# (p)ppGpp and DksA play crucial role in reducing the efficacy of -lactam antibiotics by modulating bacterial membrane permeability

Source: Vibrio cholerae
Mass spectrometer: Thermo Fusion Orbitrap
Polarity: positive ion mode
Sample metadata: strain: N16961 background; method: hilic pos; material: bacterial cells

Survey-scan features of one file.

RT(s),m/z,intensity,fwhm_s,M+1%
170,651.745,1.3e4,11,-
170,631.776,1.1e4,9,-
170,246.097,1.0e4,7,-
170,635.771,1.0e4,9,-
170,411.162,8.0e3,7,-
170,528.901,7.7e3,7,-
172,499.885,5.1e4,11,-
172,575.815,2.8e4,11,-
172,452.971,2.3e4,11,-
172,573.817,2.0e4,12,-
172,566.150,1.9e4,11,-
172,611.146,1.6e4,7,-
172,137.107,1.5e4,12,-
172,633.773,1.5e4,11,-
172,577.812,1.3e4,11,-
172,649.747,1.3e4,9,-
172,568.235,1.1e4,7,-
172,723.680,1.1e4,7,-
172,526.904,1.1e4,9,-
172,436.997,1.1e4,9,-
172,647.750,1.1e4,7,-
172,464.174,1.0e4,9,-
172,429.948,1.0e4,7,-
172,467.937,9.3e3,7,-
172,528.194,9.1e3,7,-
172,442.257,8.9e3,32,-
172,487.906,8.7e3,7,-
172,232.191,8.5e3,9,-
172,783.635,6.8e3,7,-
172,602.834,6.5e3,9,-
172,167.091,6.5e3,16,-
172,276.165,6.0e3,7,-
174,293.047,4.0e4,23,-
174,290.284,3.1e4,9,-
174,412.321,2.3e4,9,-
174,403.255,9.6e3,16,-
176,166.072,5.7e4,19,-
176,284.331,5.1e4,9,21
176,318.202,3.7e4,18,-
176,328.223,3.3e4,19,22
176,275.075,3.3e4,21,-
176,392.652,1.6e4,9,-
176,840.640,1.2e4,9,-
176,815.717,1.2e4,9,-
176,819.711,1.1e4,18,-
176,859.571,1.0e4,12,-
176,861.569,1.0e4,16,-
176,798.781,1.0e4,16,-
176,821.708,1.0e4,7,-
176,558.488,9.9e3,11,-
176,421.668,9.4e3,12,-
176,373.245,8.9e3,37,-
176,310.310,8.7e3,9,-
176,292.046,8.7e3,19,-
176,402.938,8.2e3,18,-
176,857.573,7.9e3,11,-
176,90.055,7.8e3,28,-
176,777.852,7.6e3,7,-
176,220.902,7.5e3,48,-
176,419.671,7.4e3,7,-
176,207.045,7.0e3,11,-
176,455.174,5.8e3,14,-
178,817.714,1.2e4,7,-
178,796.784,1.1e4,7,-
178,838.643,1.1e4,7,-
178,466.585,1.1e4,7,-
178,843.597,9.1e3,16,-
178,794.788,8.3e3,16,-
178,392.218,8.3e3,14,-
178,439.640,8.0e3,11,-
178,273.803,7.8e3,11,-
178,845.596,7.0e3,11,-
178,485.359,6.9e3,7,-
178,360.113,6.7e3,14,-
178,528.538,6.5e3,9,-
178,511.575,6.1e3,7,-
179,276.269,1.3e4,7,-
179,342.143,1.3e4,7,-
179,385.343,1.2e4,7,-
181,304.187,6.1e4,9,-
181,389.240,3.4e4,9,-
181,309.061,2.2e4,7,-
181,171.028,1.2e4,16,-
181,272.186,1.1e4,7,-
183,150.113,5.8e4,7,-
183,328.127,4.8e4,7,-
183,274.176,4.3e4,7,-
183,446.261,4.0e4,9,19
183,334.197,3.4e4,7,-
183,443.286,3.0e4,7,-
183,399.260,2.9e4,7,-
183,416.251,2.5e4,7,-
183,316.176,2.4e4,7,-
183,429.271,2.3e4,7,-
183,456.282,1.9e4,7,-
183,439.292,1.6e4,7,-
183,397.184,1.4e4,18,-
183,360.232,1.4e4,11,-
183,312.132,1.3e4,5,-
183,457.248,1.1e4,12,-
183,452.277,6.3e3,12,-
183,139.070,6.0e3,32,-
185,189.123,7.3e4,7,-
185,262.948,6.7e4,7,-
185,314.207,5.9e4,7,-
185,331.198,5.2e4,7,-
185,121.040,5.1e4,7,-
185,254.967,4.8e4,12,-
185,320.182,4.5e4,7,-
185,330.202,3.6e4,9,-
185,302.149,3.1e4,7,-
185,347.193,2.8e4,7,-
185,170.104,2.3e4,19,-
185,486.292,2.3e4,7,-
185,425.276,2.2e4,9,-
185,317.182,2.2e4,7,-
185,346.223,2.1e4,7,-
185,385.245,1.8e4,7,-
185,415.255,1.4e4,7,-
185,238.993,1.2e4,14,-
185,516.303,9.1e3,9,-
185,97.040,8.5e3,16,-
185,256.965,7.9e3,7,-
185,159.113,6.6e3,49,-
185,282.279,6.4e3,18,-
186,361.139,7.1e4,7,-
186,361.208,6.1e4,9,-
186,224.091,3.6e4,16,-
186,113.048,3.5e4,16,-
186,320.295,2.8e4,9,-
186,306.166,2.4e4,9,-
186,316.187,2.1e4,11,-
186,459.281,1.9e4,9,-
186,328.899,1.5e4,14,-
186,526.255,8.2e3,12,-
186,124.087,7.0e3,35,-
186,227.223,6.8e3,39,-
186,330.897,5.6e3,12,-
188,377.146,6.9e4,23,22
188,242.284,6.3e4,11,16
188,334.176,2.9e4,11,-
188,402.235,2.7e4,9,-
188,394.197,2.6e4,11,-
188,127.073,2.4e4,18,-
188,261.050,2.2e4,12,-
188,430.244,1.1e4,157,-
188,818.359,9.6e3,168,-
188,502.244,7.9e3,86,-
188,314.217,7.2e3,71,-
188,685.204,6.3e3,21,-
190,291.228,6.2e4,7,-
190,259.104,5.4e4,16,9
190,134.033,5.2e4,16,-
190,484.254,5.0e4,189,-
190,214.253,4.5e4,9,-
190,298.115,3.8e4,21,-
190,227.043,3.6e4,7,-
190,680.480,2.9e4,168,-
190,336.071,2.8e4,21,-
190,102.128,2.3e4,97,-
190,95.024,2.1e4,23,-
190,187.962,2.0e4,16,-
190,415.102,1.5e4,23,-
190,94.930,1.2e4,14,-
190,245.076,1.2e4,9,-
190,360.213,1.1e4,18,-
190,777.852,1.1e4,7,-
190,796.785,1.1e4,9,-
190,773.858,1.1e4,7,-
190,176.875,1.1e4,11,-
190,819.712,1.0e4,11,-
190,408.213,1.0e4,9,-
190,815.717,1.0e4,9,-
190,861.571,9.4e3,9,-
190,337.314,8.6e3,186,-
190,207.159,7.9e3,145,-
190,216.098,7.6e3,19,-
190,794.787,7.4e3,9,-
190,86.060,6.4e3,28,-
192,139.915,4.3e4,14,-
192,339.141,4.0e4,14,16
192,213.847,2.8e4,14,-
192,228.232,2.4e4,28,-
192,328.321,2.1e4,9,-
192,490.265,1.7e4,186,-
192,256.264,1.6e4,12,-
192,260.186,1.5e4,21,-
192,303.166,1.5e4,11,-
192,437.642,1.3e4,9,-
192,228.098,1.1e4,21,-
192,284.295,1.0e4,21,-
192,314.799,1.0e4,11,-
192,798.782,9.6e3,9,-
192,215.845,9.6e3,12,-
192,817.714,9.5e3,9,-
192,171.988,9.5e3,16,-
192,857.576,8.8e3,9,-
192,240.866,8.3e3,7,-
192,286.238,7.9e3,23,-
192,381.217,7.3e3,159,-
192,167.081,6.3e3,9,-
192,264.253,6.0e3,23,-
192,84.044,5.6e3,12,-
193,246.243,7.1e4,7,-
193,162.076,4.7e4,11,-
193,246.206,3.9e4,11,-
193,192.175,3.7e4,5,-
193,287.780,3.4e4,12,-
193,246.784,2.8e4,11,-
193,410.623,2.5e4,11,-
193,289.777,2.3e4,12,-
193,188.825,1.8e4,11,-
193,318.300,1.6e4,11,-
193,248.781,1.3e4,11,-
193,421.668,1.2e4,9,-
193,365.707,1.0e4,11,-
193,495.601,9.7e3,11,-
193,435.645,9.2e3,7,-
193,838.644,9.2e3,9,-
193,439.640,9.0e3,9,-
193,497.598,8.4e3,7,-
193,115.075,7.9e3,115,-
193,141.913,7.5e3,9,-
193,291.775,6.7e3,9,-
193,389.095,5.7e3,11,-
195,262.758,6.5e4,12,-
195,260.761,5.2e4,14,-
195,336.691,5.1e4,14,-
195,338.688,3.9e4,11,-
195,334.693,3.8e4,12,-
195,320.717,3.5e4,11,-
195,244.787,2.8e4,14,-
195,186.828,2.7e4,14,-
195,318.720,2.4e4,11,-
195,470.579,2.3e4,12,-
195,363.710,2.2e4,12,-
195,322.714,2.2e4,11,-
195,468.582,2.0e4,11,-
195,486.553,1.9e4,11,-
195,392.652,1.8e4,7,-
195,484.556,1.7e4,11,-
195,347.736,1.5e4,11,-
195,472.577,1.4e4,11,-
195,340.685,1.4e4,11,-
195,544.512,1.3e4,9,-
195,345.739,1.3e4,11,-
195,454.605,1.2e4,9,-
195,488.551,1.2e4,9,-
195,144.066,1.2e4,11,-
195,271.806,1.2e4,27,-
195,414.618,1.2e4,11,-
195,542.514,1.1e4,7,-
195,408.626,1.1e4,11,-
195,170.854,1.0e4,11,-
195,466.585,9.9e3,11,-
195,452.608,9.5e3,11,-
195,236.915,9.2e3,35,-
195,560.486,9.0e3,7,-
195,398.644,8.1e3,7,-
195,266.054,7.0e3,18,-
195,558.489,6.8e3,7,-
195,104.992,6.7e3,101,-
195,324.711,6.3e3,9,-
197,293.244,2.1e4,18,-
197,302.233,9.6e3,32,-
197,184.181,7.2e3,37,-
197,434.313,7.2e3,9,-
197,556.275,6.8e3,21,-
197,131.082,6.2e3,23,-
199,530.839,3.8e4,21,-
199,514.865,3.0e4,18,-
199,528.842,3.0e4,7,-
199,512.868,2.9e4,12,-
199,445.951,2.8e4,33,-
199,532.836,2.2e4,7,-
199,438.935,1.7e4,9,-
199,477.309,1.6e4,7,-
199,174.128,1.5e4,322,-
199,242.139,1.5e4,35,-
199,516.862,1.2e4,11,-
199,440.932,1.0e4,12,-
199,494.862,9.7e3,30,-
199,492.865,9.6e3,32,-
199,539.887,6.3e3,14,-
200,418.932,7.1e4,33,14
200,798.919,2.2e4,28,-
200,454.909,1.7e4,33,-
202,407.995,3.4e4,32,-
202,348.311,2.2e4,9,-
202,220.118,1.0e4,7,-
204,496.179,1.4e4,9,-
204,137.030,1.4e4,21,-
206,651.055,5.1e4,26,-
206,325.125,3.3e4,26,-
206,367.000,2.7e4,30,-
206,137.065,2.5e4,19,-
206,726.984,2.4e4,25,-
206,392.022,1.6e4,32,-
208,323.039,5.6e4,28,14
208,224.078,2.3e4,21,-
208,137.061,1.7e4,23,-
208,782.946,1.6e4,19,-
208,635.080,1.5e4,25,-
208,456.906,1.4e4,19,-
208,635.063,1.4e4,25,-
208,312.130,1.2e4,23,-
208,872.852,1.2e4,25,-
208,306.976,1.1e4,26,-
208,445.120,1.0e4,104,-
208,383.977,9.1e3,26,-
208,137.141,8.1e3,21,-
208,691.042,7.5e3,25,-
209,365.003,7.0e4,30,-
209,707.016,4.0e4,28,31
209,329.026,3.9e4,30,-
209,268.076,3.7e4,25,-
209,175.002,3.3e4,30,-
209,235.154,2.9e4,364,-
209,390.162,2.3e4,26,-
209,553.164,2.3e4,21,-
209,137.025,2.1e4,18,-
209,200.165,1.9e4,14,-
209,446.239,1.7e4,171,-
209,269.032,1.2e4,19,-
209,170.096,1.1e4,200,-
209,136.952,1.1e4,16,-
209,292.220,1.1e4,252,-
209,760.945,1.0e4,19,-
209,283.067,9.9e3,21,-
209,272.096,7.9e3,21,-
209,124.087,6.9e3,30,-
209,235.190,6.4e3,35,-
209,306.728,6.4e3,21,-
211,724.987,7.3e4,28,-
211,202.215,7.0e4,10,-
211,202.146,6.1e4,9,-
211,201.418,5.2e4,11,-
211,202.946,5.1e4,11,-
211,202.212,3.8e4,5,-
211,202.208,3.2e4,10,-
211,918.141,3.1e4,23,-
211,137.066,2.7e4,16,-
211,110.035,2.4e4,23,-
211,202.152,2.3e4,14,-
211,137.027,2.0e4,26,-
211,577.132,1.8e4,14,-
211,991.070,1.8e4,25,44
211,136.621,1.7e4,19,-
211,137.473,1.6e4,14,-
211,307.110,1.5e4,25,-
211,920.138,1.5e4,21,55
211,308.479,1.3e4,23,-
211,305.619,1.3e4,23,-
211,977.094,1.3e4,17,-
211,137.064,1.2e4,19,-
211,304.044,1.2e4,26,-
211,134.063,1.2e4,143,-
211,269.143,1.1e4,25,-
211,653.035,1.1e4,19,-
211,269.036,1.0e4,19,-
211,136.951,1.0e4,18,-
211,270.265,1.0e4,17,-
211,202.356,1.0e4,9,-
211,267.919,9.3e3,17,-
211,903.162,9.3e3,21,-
211,203.223,9.1e3,35,-
211,307.105,8.9e3,16,-
211,85.065,8.8e3,7,-
211,255.072,8.5e3,19,-
211,159.028,8.5e3,21,-
211,98.060,8.4e3,76,-
211,458.904,7.9e3,14,-
211,744.972,7.9e3,25,-
211,839.288,7.4e3,33,-
211,711.010,7.2e3,23,-
211,144.138,6.9e3,14,-
211,660.102,6.9e3,14,-
211,226.159,6.8e3,40,-
211,652.040,6.6e3,23,-
211,309.247,6.4e3,92,-
211,84.081,5.8e3,23,-
213,158.154,7.3e4,12,-
213,382.974,7.1e4,30,-
213,633.083,4.5e4,25,28
213,901.164,2.8e4,21,-
213,296.210,2.0e4,9,-
213,796.922,1.7e4,26,-
213,402.958,1.5e4,32,-
213,652.058,1.4e4,16,-
213,975.096,1.4e4,21,-
213,404.143,1.3e4,25,-
213,289.054,1.2e4,25,-
213,282.083,9.4e3,23,-
213,452.322,8.8e3,162,-
213,323.299,7.6e3,124,-
213,269.047,7.4e3,17,-
213,752.006,7.0e3,25,-
215,284.099,3.8e4,25,-
215,202.350,2.7e4,9,-
215,591.120,2.6e4,21,-
